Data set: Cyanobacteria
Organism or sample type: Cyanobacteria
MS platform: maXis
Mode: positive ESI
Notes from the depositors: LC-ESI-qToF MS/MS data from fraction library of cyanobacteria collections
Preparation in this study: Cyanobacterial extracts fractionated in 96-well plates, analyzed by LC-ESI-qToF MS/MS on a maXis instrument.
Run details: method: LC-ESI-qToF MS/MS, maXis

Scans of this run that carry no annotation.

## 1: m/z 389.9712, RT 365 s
25-100%: [188.0517; 387.2489]
5-25%: [92.0332; 97.0983; 105.0652; 121.1008; 140.0473; 149.0216; 158.1277; 191.1427; 192.0629; 201.0306; 201.1351; 204.0587; 205.0799; 205.1149; 206.9863; 253.0822; 259.1372; 265.1635; 268.0787; 274.2337; 279.1868; 282.1879; 293.2066; 311.2425; 313.1909; 316.6736; 328.1741; 342.2506; 346.1321; 346.2722; 349.2144; 357.2243; 387.0089; 388.2505]

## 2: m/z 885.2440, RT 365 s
25-100%: [374.2079; 496.0091; 531.9913; 533.9907; 535.9871; 536.9881]
5-25%: [200.1061; 237.0502; 277.1717; 291.0653; 293.0673; 315.2019; 327.0428; 329.0391; 373.2373; 375.2108; 376.2181; 377.2046; 402.0784; 404.0784; 405.2461; 406.0691; 440.0579; 460.0312; 464.2977; 488.0403; 491.3437; 497.0116; 498.0050; 500.0042; 501.0076; 520.3351; 532.9906; 534.0816; 534.9896; 537.9799]

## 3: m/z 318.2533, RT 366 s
25-100%: [112.0214; 145.0988; 187.1468; 203.1393; 231.1358; 299.1989; 301.2117]
5-25%: [107.0802; 123.0824; 129.0682; 135.0788; 135.1240; 137.1001; 147.0847; 147.1115; 151.1118; 159.1151; 161.1296; 162.0604; 162.1603; 163.1096; 171.1136; 175.0703; 175.1458; 183.1180; 185.1326; 202.1215; 208.1161; 223.1544; 232.1345; 247.1269; 253.0791; 257.0249; 259.0124; 278.0208; 316.1960]

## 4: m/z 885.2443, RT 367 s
25-100%: [374.2088; 375.2111; 375.2447; 531.9921; 533.9884; 535.9857]
5-25%: [159.1180; 201.0730; 291.0654; 293.0580; 300.0289; 327.0421; 354.2471; 370.2307; 371.2162; 373.1991; 373.2364; 376.2256; 377.2120; 383.9635; 388.2530; 402.0810; 404.0771; 438.0598; 438.2368; 440.0562; 460.0372; 496.0137; 497.0121; 498.0134; 500.0028; 512.9881; 532.9910; 534.9921; 536.9863; 537.9794]

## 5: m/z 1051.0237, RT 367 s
25-100%: [533.9885; 535.9854; 536.9872; 537.9819]
5-25%: [329.0383; 404.0753; 440.0526; 442.0494; 462.0354; 498.0099; 499.0144; 500.0090; 502.0064; 531.9894; 532.9948; 534.9908; 538.9847; 539.9788]
0-5%: [291.0625; 327.0415; 331.0351; 460.0347; 501.0121]

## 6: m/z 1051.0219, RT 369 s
25-100%: [533.9869; 535.9850; 537.9813]
5-25%: [329.0374; 440.0526; 442.0487; 462.0345; 498.0114; 500.0070; 502.0053; 531.9888; 534.9899; 536.9865; 538.9836; 539.9781]
0-5%: [402.0763; 404.0735; 464.0301; 496.0120; 499.0137; 501.0065]

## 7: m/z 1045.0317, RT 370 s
25-100%: [531.9921; 533.9896; 535.9863]
5-25%: [496.0142; 498.0111; 500.0093; 532.9947; 534.9915; 536.9880; 537.9831]
0-5%: [327.0393; 329.0377; 402.0777; 438.0550; 440.0528; 538.9847]

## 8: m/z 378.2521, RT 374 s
25-100%: [91.0529; 105.0674; 123.0362; 128.0741; 133.0615; 133.1051; 167.9961; 168.0322; 170.0351; 177.0847; 185.0938; 187.1085; 191.1387; 201.9947; 203.1475; 205.0071; 211.0672; 236.1078; 255.2077; 271.1907; 277.1359; 283.2101; 299.1503; 299.2260; 314.1328; 317.1952; 333.2131; 340.2226; 341.1990; 345.2478; 347.6522; 349.1940; 358.2377; 360.2257; 375.2442; 376.2215]

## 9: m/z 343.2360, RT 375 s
25-100%: [325.2112]
5-25%: [147.1161; 155.1039; 277.1751; 281.1807; 303.2343; 326.2133; 327.2267; 341.2045]
0-5%: [133.0635; 133.0956; 135.1147; 151.0726; 153.0656; 161.1162; 173.1322; 177.1913; 181.1342; 189.1295; 191.1839; 196.0861; 209.1021; 217.1975; 234.0992; 247.1482; 253.1613; 257.1896; 267.2100; 283.1565; 294.1617; 298.2537; 300.1996; 307.0536; 313.1310; 323.2055; 327.2949]

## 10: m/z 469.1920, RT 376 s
25-100%: [387.2500; 388.2521; 467.1751]
5-25%: [149.1339; 169.1068; 170.0555; 176.0856; 191.1041; 200.1032; 201.1294; 201.9941; 213.1655; 229.0833; 243.1008; 269.1094; 302.1383; 313.1874; 315.1892; 316.0399; 339.1828; 352.1489; 373.2373; 385.2322; 398.2725; 399.2463; 406.2604; 413.8092; 414.3073; 418.1650; 428.2333; 431.1627; 451.2893; 452.3036; 461.1935; 467.2769; 467.3735]

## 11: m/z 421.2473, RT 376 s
25-100%: [130.0818; 132.9785; 146.9792; 149.0221; 166.9345; 175.0728; 175.1175; 187.1134; 193.0322; 198.1315; 213.1334; 215.1840; 222.0555; 247.1643; 289.1713; 316.6593; 321.1459; 321.2171; 322.1480; 323.1503; 325.2025; 326.2256; 342.2394; 343.2230; 344.2541; 365.1982; 371.1943; 374.1529; 376.2266; 378.2024; 378.2392; 379.2473; 385.2328; 386.2309; 418.2790; 419.2722]

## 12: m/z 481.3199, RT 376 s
25-100%: [119.0879; 122.9741; 156.9635; 170.0321; 173.0927; 201.1276; 230.0844; 255.1476; 260.2052; 261.1436; 265.1407; 291.1856; 298.2208; 303.1735; 308.0937; 325.1235; 328.0911; 366.2377; 367.2394; 369.2040; 372.2534; 379.2422; 380.2606; 407.2264; 413.2626; 419.2278; 421.2680; 433.2025; 437.2982; 439.2134; 440.2212; 462.1685; 478.1839; 478.2694; 479.2316; 479.2787]

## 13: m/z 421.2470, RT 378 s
25-100%: [133.1026; 146.9789; 344.2546; 355.1585; 385.2374; 386.2427; 419.2693]
5-25%: [106.0386; 137.0909; 157.0584; 186.1321; 209.1368; 213.1627; 231.1153; 241.7590; 250.1808; 265.1474; 271.1575; 277.1653; 277.1918; 319.2434; 321.1335; 324.1591; 325.2243; 341.2059; 342.2066; 369.2011; 375.1879; 378.3267; 379.2497; 381.2047; 383.3645; 403.0176; 413.9714; 417.2175; 419.3069]

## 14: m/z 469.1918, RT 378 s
25-100%: [387.2499; 388.2544; 467.1725]
5-25%: [107.0803; 108.0898; 108.9295; 125.1067; 128.0671; 131.0844; 135.1148; 137.1211; 157.1008; 161.1051; 187.1490; 194.1124; 197.1328; 203.9992; 207.1927; 221.1342; 229.1228; 249.0676; 253.1615; 261.1084; 264.0369; 274.1548; 313.3708; 338.2453; 346.0058; 383.0762; 385.2271; 389.2953; 411.3070; 433.2692; 452.2767; 466.2435; 467.3038]

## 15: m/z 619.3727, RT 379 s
25-100%: [123.1199; 181.0993; 195.0840; 202.1212; 207.7688; 242.2078; 267.1344; 275.1652; 278.1752; 278.2198; 289.2056; 295.2253; 299.2116; 313.2226; 326.2072; 327.2086; 329.0328; 331.1845; 332.7801; 350.2503; 352.1750; 353.1524; 377.2295; 402.2665; 405.2460; 407.1986; 408.2091; 421.1604; 436.2307; 530.3057; 531.3016; 554.3109; 567.2441; 574.3340; 600.3459; 600.3636]

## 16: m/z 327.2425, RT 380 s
25-100%: [95.0867; 109.1088; 117.0667; 121.0992; 122.1038; 127.0667; 129.0703; 131.0862; 133.0976; 142.0758; 143.0852; 157.0982; 159.1137; 161.1308; 163.1451; 175.1439; 185.1322; 190.1561; 199.1468; 204.1213; 213.1606; 217.1261; 219.1395; 231.1395; 243.1377; 257.1559; 265.1969; 267.2068; 273.1851; 289.1903; 291.2019; 307.2202; 309.1707; 309.2216; 310.2285; 311.1863]

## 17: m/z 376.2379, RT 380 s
25-100%: [374.2062]
5-25%: [68.0427; 105.0713; 113.0581; 117.0697; 119.0811; 133.0979; 149.1266; 159.0803; 179.0694; 185.1259; 189.8814; 195.1341; 199.9991; 233.1500; 261.2112; 278.3028; 281.1622; 283.2287; 289.2191; 294.1975; 295.0841; 303.1147; 315.2619; 317.2101; 333.1760; 333.3032; 334.2341; 335.2086; 337.2224; 343.2307; 345.2322; 351.1740; 352.1937; 353.1992; 359.2334]

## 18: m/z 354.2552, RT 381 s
25-100%: [233.1520; 352.2312]
5-25%: [105.0681; 106.0755; 119.0848; 121.0998; 131.0829; 133.1002; 135.1125; 145.0641; 145.1038; 147.1137; 156.0931; 163.0791; 165.0882; 169.1007; 174.1314; 187.1438; 189.0079; 191.1378; 197.1312; 199.1219; 200.1062; 205.1575; 215.1426; 216.1034; 233.1971; 234.1548; 236.0982; 240.1709; 243.1505; 258.1454; 284.1641; 305.2123; 331.2897; 334.2133]

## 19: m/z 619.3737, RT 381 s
25-100%: [111.1174; 126.0368; 141.0812; 185.1287; 187.0700; 226.9645; 247.1081; 258.1442; 271.1508; 272.1604; 274.1745; 298.1866; 299.1980; 303.1218; 307.1444; 318.2097; 324.2092; 326.2056; 337.2613; 341.2168; 353.1550; 359.1833; 376.2274; 377.2220; 388.2160; 391.2345; 407.1986; 435.2232; 449.2693; 496.3065; 530.3032; 531.3005; 535.9847; 586.3321; 600.3526; 601.3584]

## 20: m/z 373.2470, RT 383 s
25-100%: [93.0711; 96.0849; 118.8985; 132.1351; 135.1121; 143.0844; 145.1022; 147.1159; 149.0584; 179.0825; 188.9993; 189.0541; 191.0984; 192.1040; 202.1212; 203.1043; 209.1335; 219.1700; 222.1769; 236.2569; 239.1414; 241.1571; 245.2184; 251.1130; 263.9717; 289.1985; 294.2057; 295.2171; 311.1965; 332.8310; 333.2411; 334.1736; 341.3229; 352.2269; 353.6815; 357.2352]

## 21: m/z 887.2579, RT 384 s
25-100%: [376.2224; 377.2248]
5-25%: [379.2767; 496.0173; 531.9849; 533.9838; 535.9783; 536.0284; 537.9858]
0-5%: [121.0963; 173.1344; 190.1037; 244.1412; 260.1247; 267.0788; 356.2088; 363.2530; 373.2515; 375.2466; 376.1726; 379.2308; 381.2001; 384.3400; 402.0719; 429.5188; 480.2836; 500.0039; 534.9899; 539.9756; 546.2236; 565.3914; 884.3971; 884.4740]

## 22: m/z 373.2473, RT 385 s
25-100%: [111.1130; 137.0789; 139.0645; 141.0739; 145.0950; 147.1111; 150.1073; 155.0838; 166.0278; 169.0161; 169.0982; 173.1030; 187.1509; 189.1581; 199.1019; 203.1808; 209.1277; 224.1422; 232.1660; 256.9787; 291.2057; 293.2077; 297.2383; 307.1229; 307.2171; 310.1651; 317.1728; 332.2353; 351.1789; 356.2563; 357.2896; 371.1626; 371.2185]

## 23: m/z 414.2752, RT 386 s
25-100%: [115.1139; 133.0934; 142.0759; 146.1039; 165.0814; 185.1218; 193.0462; 216.0814; 217.1213; 227.1834; 229.1556; 230.0263; 233.1531; 243.1226; 258.1259; 265.0307; 274.1481; 285.1930; 304.1588; 316.1603; 317.2047; 321.2628; 325.6623; 329.1340; 329.2551; 335.2155; 338.6736; 376.2196; 383.2423; 395.2931; 396.3024; 411.2498; 411.3027; 412.2489; 412.2844; 412.3385]

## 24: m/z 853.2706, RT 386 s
25-100%: [342.2387]
5-25%: [341.2074; 343.2402; 531.9928; 533.9875; 535.9881; 537.9786]
0-5%: [273.1932; 286.1471; 329.0310; 402.0719; 440.0495; 532.9814]

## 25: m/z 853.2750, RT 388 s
25-100%: [342.2378; 343.2395; 533.9830; 535.9809]
5-25%: [212.0797; 291.0695; 307.1543; 335.1877; 339.2300; 341.2052; 359.2128; 365.2092; 367.2318; 387.1897; 397.2913; 402.0728; 405.2575; 438.0630; 442.0540; 451.1689; 468.1908; 468.3071; 481.3105; 496.0091; 498.0162; 503.2935; 523.3033; 530.2587; 531.2644; 532.0013; 532.9885; 534.9885; 536.9843; 537.6886; 537.9843; 851.4621]

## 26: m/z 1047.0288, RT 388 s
25-100%: [531.9883; 533.9885; 534.9905; 535.9861; 537.9821]
5-25%: [168.0119; 210.1075; 293.0597; 327.0421; 329.0386; 351.1444; 365.1674; 399.1861; 402.0717; 404.0671; 409.2219; 438.0605; 440.0466; 442.0080; 442.0731; 460.0363; 462.0281; 464.0226; 482.3271; 496.0088; 497.0085; 498.0126; 500.0100; 501.9951; 530.2632; 532.9025; 532.9968; 533.2506; 536.9841; 538.9829; 685.4254]

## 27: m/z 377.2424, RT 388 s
25-100%: [105.0691; 109.0623; 135.1163; 143.0720; 147.1087; 161.0948; 167.0835; 174.0707; 195.7795; 217.1151; 217.1415; 229.1987; 231.1633; 235.2026; 255.2332; 259.1690; 262.2188; 284.2141; 291.1514; 299.6728; 313.1060; 317.2090; 333.2381; 334.2394; 343.1751; 346.1830; 346.7461; 349.2858; 354.7117; 357.1696; 357.2448; 359.2211; 360.2185; 360.7537; 374.2219; 375.2510]

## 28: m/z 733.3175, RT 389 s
25-100%: [394.3347; 397.2956; 413.2654; 655.2561; 683.2607; 715.2835; 716.2817]
5-25%: [133.0633; 159.1152; 233.1102; 277.1549; 278.1598; 305.1067; 314.2023; 317.2097; 319.2179; 341.1737; 341.2678; 342.2244; 343.2255; 344.2396; 357.2841; 366.3590; 377.2260; 381.2507; 385.2364; 386.2231; 395.2709; 416.2663; 417.2721; 437.2548; 509.2256; 526.1942; 610.2375; 613.3144; 641.2382]

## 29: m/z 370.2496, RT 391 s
25-100%: [69.8890; 95.0820; 103.0611; 109.0989; 123.0735; 139.1492; 142.0592; 145.1004; 151.1141; 153.0803; 161.1429; 169.0121; 184.0658; 184.1187; 185.0859; 197.0754; 205.1931; 230.1509; 235.1936; 237.1145; 250.2466; 256.2233; 287.2389; 293.1485; 294.1582; 319.2976; 327.2249; 336.3243; 351.2198; 351.2518; 354.3314; 355.3239; 367.3056; 368.2228; 368.2554; 368.2982]

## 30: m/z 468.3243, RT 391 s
25-100%: [311.1827; 408.2829; 466.5319]
5-25%: [132.1032; 137.1327; 150.9991; 154.1213; 161.1302; 183.1138; 197.1281; 199.1555; 204.1326; 209.1107; 213.1073; 217.1270; 223.1431; 224.1425; 246.1836; 283.0678; 291.1346; 293.2032; 296.2614; 327.6838; 345.2321; 354.2023; 387.2472; 388.2539; 389.2949; 406.2643; 409.2858; 425.1649; 437.2894; 438.2980; 449.3069; 465.3443; 466.2800]

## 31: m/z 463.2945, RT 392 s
25-100%: [210.1192; 275.1374; 303.1892; 366.1686; 387.2526; 460.2722; 461.2760]
5-25%: [107.0884; 131.0688; 145.0975; 149.0415; 151.0455; 177.1104; 189.1281; 215.0992; 224.1990; 230.0692; 242.2944; 249.1897; 254.1470; 275.1143; 299.2010; 316.2060; 325.1593; 360.1959; 388.2351; 389.2123; 393.7371; 397.8712; 410.3060; 425.2931; 426.2336; 428.3106; 436.1902; 442.2906; 460.2283]

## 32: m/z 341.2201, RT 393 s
25-100%: [211.1458; 325.2123; 326.2186; 339.1909]
5-25%: [108.0917; 115.1522; 125.1310; 133.0644; 135.8328; 143.0845; 147.0784; 147.1232; 149.1036; 167.0832; 171.1149; 172.1173; 179.0826; 187.1144; 195.1138; 197.1289; 201.1603; 207.1379; 213.1305; 223.1498; 225.1644; 231.1368; 232.1459; 257.1907; 269.1502; 273.0910; 285.1914; 289.1903; 307.2021; 323.1865; 324.2232; 339.2409]

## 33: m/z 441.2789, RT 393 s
25-100%: [107.9945; 122.0730; 133.0863; 134.0953; 144.0206; 149.0925; 155.0889; 157.1067; 159.0952; 161.1327; 170.1151; 180.1013; 181.0778; 183.0679; 189.1623; 210.1105; 211.1273; 232.1298; 239.1491; 240.1490; 245.1967; 254.1565; 255.2049; 259.1082; 272.9890; 293.1655; 325.2095; 341.2094; 342.2356; 343.2255; 423.3309; 424.2814; 425.2871; 439.2417; 439.3086; 439.3582]

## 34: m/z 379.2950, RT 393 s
25-100%: [100.0763; 148.1268; 185.1272; 187.1570; 227.1021; 233.0799; 255.2142; 290.1437; 291.1583; 297.1439; 315.2306; 337.1914; 361.2719; 376.2157; 377.2340]
5-25%: [109.0956; 119.0839; 145.1143; 151.1092; 157.1053; 159.1153; 163.1094; 178.1330; 182.9925; 195.9383; 207.0262; 210.9712; 215.1080; 243.1130; 245.1531; 287.2421; 298.0866; 323.7109; 351.1782; 356.6788; 360.7462]

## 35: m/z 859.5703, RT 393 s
25-100%: [238.1668; 245.1157; 247.2017; 267.8471; 327.0463; 327.1866; 331.0249; 351.2509; 351.2917; 354.1549; 376.2308; 384.2375; 389.2712; 397.2851; 401.2646; 404.2887; 406.2120; 406.2704; 407.0709; 411.2338; 421.2229; 446.2238; 457.1585; 471.2804; 483.3396; 484.2308; 500.2646; 501.3559; 505.3167; 531.9825; 533.9854; 535.9767; 536.9774; 546.3275; 658.3262; 717.0799]

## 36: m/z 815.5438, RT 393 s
25-100%: [197.1298; 215.1751; 242.0373; 293.1417; 294.1649; 295.1010; 295.1249; 303.1630; 327.0427; 335.1150; 335.2134; 341.2017; 345.1211; 351.1856; 379.2868; 387.2476; 388.2626; 392.2929; 397.2823; 401.2597; 411.2431; 413.2684; 429.3064; 449.3030; 455.2932; 460.3387; 462.1972; 462.2737; 465.2668; 468.3040; 471.2971; 495.3398; 509.3021; 546.2167; 586.2579; 730.3965]

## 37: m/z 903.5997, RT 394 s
25-100%: [268.1543; 293.0633; 311.2072; 324.0727; 343.1771; 358.1672; 379.2791; 385.2271; 387.2471; 388.2628; 389.2541; 390.2496; 392.1592; 392.2496; 393.2989; 397.2896; 412.2798; 435.3052; 451.2919; 455.3049; 461.2762; 461.3428; 462.2539; 464.2811; 465.2729; 469.2887; 477.3049; 481.3182; 497.0334; 509.3140; 532.0500; 533.9808; 535.2548; 546.3394; 670.3924; 900.4694]

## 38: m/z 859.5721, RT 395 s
25-100%: [263.1155; 283.0945; 327.1649; 329.0325; 341.1171; 342.2314; 347.2532; 348.2842; 351.2550; 352.2431; 358.2441; 370.2628; 390.2180; 393.2238; 396.2449; 397.2837; 401.2887; 402.2719; 414.2219; 415.2737; 417.2778; 429.2692; 430.2576; 468.3004; 481.2960; 482.3033; 495.2922; 497.9922; 524.3650; 531.9783; 533.9879; 534.9850; 559.3405; 587.2364; 617.2196; 717.9968]

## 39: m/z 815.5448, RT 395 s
25-100%: [187.0943; 251.1320; 264.0430; 318.2727; 342.2318; 343.2220; 349.1668; 354.1459; 362.2293; 375.2199; 387.2509; 397.2730; 408.2804; 427.2491; 433.2980; 434.2426; 441.2010; 449.3000; 450.2929; 453.2685; 458.2357; 463.2342; 469.7858; 475.2893; 477.9834; 479.2679; 488.1894; 493.3085; 511.1903; 515.2846; 520.2256; 520.2756; 547.3687; 623.4261; 658.2086; 813.8342]

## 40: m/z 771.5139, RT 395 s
25-100%: [200.1002; 267.1529; 287.2083; 329.2293; 357.1562; 379.2830; 397.2281; 397.2911; 401.2709; 402.2671; 403.2628; 407.2033; 419.2113; 423.2923; 434.2634; 451.2706; 481.3058; 557.1772; 657.9993; 769.4526]
5-25%: [195.0477; 213.1507; 215.0992; 247.1641; 249.1237; 299.0633; 309.2334; 342.2198; 380.9865; 386.2727; 388.2233; 390.2652; 395.8687; 396.7007; 476.2922; 755.4156]
